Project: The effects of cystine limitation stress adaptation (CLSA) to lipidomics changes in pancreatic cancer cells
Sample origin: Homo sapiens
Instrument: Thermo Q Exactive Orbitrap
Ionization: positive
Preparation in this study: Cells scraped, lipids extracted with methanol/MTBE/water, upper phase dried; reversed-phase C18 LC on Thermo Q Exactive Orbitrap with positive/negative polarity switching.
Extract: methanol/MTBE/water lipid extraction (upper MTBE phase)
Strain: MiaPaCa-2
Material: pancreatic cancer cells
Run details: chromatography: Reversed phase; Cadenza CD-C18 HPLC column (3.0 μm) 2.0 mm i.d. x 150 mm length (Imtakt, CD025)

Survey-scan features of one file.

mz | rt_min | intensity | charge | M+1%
188.165 | 1.96 | 1.1e6 | - | -
245.137 | 1.96 | 1.0e6 | - | -
148.061 | 1.96 | 9.7e5 | - | -
329.157 | 1.96 | 9.5e5 | - | -
283.153 | 1.96 | 9.3e5 | - | -
325.162 | 1.96 | 9.1e5 | - | -
253.142 | 1.96 | 9.0e5 | - | -
298.223 | 1.96 | 8.3e5 | - | -
147.077 | 1.96 | 8.3e5 | - | -
209.201 | 1.96 | 7.9e5 | - | -
186.149 | 1.96 | 7.6e5 | - | -
197.117 | 1.96 | 7.3e5 | - | -
186.113 | 1.96 | 7.0e5 | - | -
218.175 | 1.96 | 6.6e5 | - | -
187.097 | 1.96 | 6.5e5 | - | -
242.175 | 1.96 | 6.5e5 | - | -
297.169 | 1.96 | 4.4e5 | - | -
430.244 | 2.01 | 3.9e6 | - | -
251.185 | 2.01 | 3.9e6 | - | -
302.196 | 2.01 | 3.9e6 | - | -
290.196 | 2.01 | 3.8e6 | - | -
331.209 | 2.01 | 3.7e6 | - | -
330.228 | 2.01 | 3.7e6 | - | -
288.217 | 2.01 | 3.2e6 | 1 | 15
262.165 | 2.01 | 3.1e6 | - | -
288.181 | 2.01 | 3.1e6 | - | -
230.175 | 2.01 | 3.0e6 | - | -
260.186 | 2.01 | 3.0e6 | - | -
216.160 | 2.01 | 2.5e6 | - | -
274.201 | 2.01 | 2.4e6 | - | -
300.217 | 2.01 | 2.3e6 | - | -
286.165 | 2.01 | 2.2e6 | - | -
328.248 | 2.01 | 2.1e6 | - | -
300.181 | 2.01 | 2.0e6 | - | -
211.096 | 2.01 | 1.9e6 | - | -
286.201 | 2.01 | 1.9e6 | - | -
276.181 | 2.01 | 1.8e6 | - | -
213.149 | 2.01 | 1.6e6 | - | -
211.133 | 2.01 | 1.6e6 | - | -
342.228 | 2.01 | 1.4e6 | - | -
